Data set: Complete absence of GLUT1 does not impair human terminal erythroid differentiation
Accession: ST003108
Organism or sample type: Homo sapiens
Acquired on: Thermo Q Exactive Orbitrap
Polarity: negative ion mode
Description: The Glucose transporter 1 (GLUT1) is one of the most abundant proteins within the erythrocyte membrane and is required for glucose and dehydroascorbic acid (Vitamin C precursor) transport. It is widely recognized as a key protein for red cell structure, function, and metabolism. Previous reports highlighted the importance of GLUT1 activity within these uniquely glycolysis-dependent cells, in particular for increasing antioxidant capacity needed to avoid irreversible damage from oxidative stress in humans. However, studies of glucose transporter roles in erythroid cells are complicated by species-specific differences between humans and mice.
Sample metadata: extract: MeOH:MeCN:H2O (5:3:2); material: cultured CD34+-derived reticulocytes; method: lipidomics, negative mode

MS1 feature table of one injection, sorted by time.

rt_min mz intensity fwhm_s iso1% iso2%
3.43 846.6137 1.4e6 5 - -
3.43 894.6228 1.3e6 5 52 -
3.43 871.5820 9.9e5 5 50 -
3.43 847.5813 5.9e5 5 49 -
3.43 841.6459 4.4e5 5 - -
3.43 381.3738 3.6e5 5 - -
3.43 840.6129 3.0e5 5 - -
3.45 804.6127 7.4e6 4 49 -
3.45 792.5537 3.7e6 5 51 -
3.45 774.5444 2.8e6 7 48 -
3.45 867.6604 2.6e6 5 50 -
3.45 742.5377 2.4e6 6 48 -
3.45 828.6107 1.5e6 8 54 -
3.45 622.5417 1.1e6 4 - -
3.45 878.6282 8.9e5 7 60 -
3.45 736.5291 6.3e5 5 41 21
3.45 873.5954 6.0e5 5 49 -
3.45 829.5362 4.7e5 4 - -
3.45 848.5424 4.5e5 4 - -
3.45 803.6007 4.4e5 8 - -
3.45 762.5444 4.3e5 5 - -
3.45 617.4826 2.5e5 26 53 22
3.45 920.6382 2.2e5 5 - -
3.48 854.6279 9.3e6 5 53 -
3.48 830.6279 3.4e6 5 53 -
3.48 700.5289 1.9e6 3 40 -
3.48 896.6387 1.4e6 5 60 -
3.48 880.6438 1.4e6 6 52 -
3.48 893.6762 1.2e6 3 58 -
3.48 857.6033 8.9e5 5 46 -
3.48 807.5869 7.0e5 7 46 -
3.48 817.6449 3.1e5 5 - -
3.50 750.5445 2.2e7 4 48 25
3.50 846.6240 6.5e6 3 54 17
3.50 776.5601 6.0e6 5 47 -
3.50 563.3414 1.6e6 3 44 -
3.50 726.5446 1.4e6 4 43 -
3.50 849.5977 6.6e5 3 - -
3.50 813.5413 5.5e5 4 - -
3.50 832.5488 4.4e5 4 48 28
